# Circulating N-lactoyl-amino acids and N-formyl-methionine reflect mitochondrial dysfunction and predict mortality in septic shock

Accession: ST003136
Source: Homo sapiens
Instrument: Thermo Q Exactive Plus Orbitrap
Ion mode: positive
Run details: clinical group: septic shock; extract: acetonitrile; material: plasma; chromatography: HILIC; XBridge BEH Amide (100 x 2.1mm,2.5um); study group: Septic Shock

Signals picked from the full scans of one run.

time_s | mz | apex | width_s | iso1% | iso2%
486 | 175.119 | 1.6e8 | 17 | 6 | -
486 | 246.181 | 5.8e6 | 7 | 13 | -
491 | 147.113 | 3.9e7 | 15 | 0 | -
491 | 161.129 | 1.9e7 | 15 | 7 | -
491 | 130.086 | 1.8e7 | 15 | 6 | -
491 | 116.071 | 6.7e6 | 41 | 5 | -
491 | 133.097 | 6.2e6 | 41 | 6 | 1
491 | 84.081 | 5.3e6 | 12 | 6 | -
491 | 169.095 | 3.1e6 | 16 | 6 | -
491 | 148.116 | 2.6e6 | 15 | 6 | -
493 | 189.160 | 3.7e7 | 10 | 9 | -
495 | 260.197 | 3.6e6 | 9 | 12 | 1
509 | 241.070 | 3.9e6 | 5 | 20 | -
511 | 175.144 | 9.6e6 | 4 | - | -
515 | 175.144 | 1.6e7 | 10 | 9 | -
554 | 315.080 | 1.2e7 | 93 | 11 | 2
554 | 346.009 | 2.7e6 | 67 | 11 | -
883 | 256.300 | 4.2e6 | 9 | 18 | 1
905 | 130.159 | 3.2e6 | 7 | 9 | -
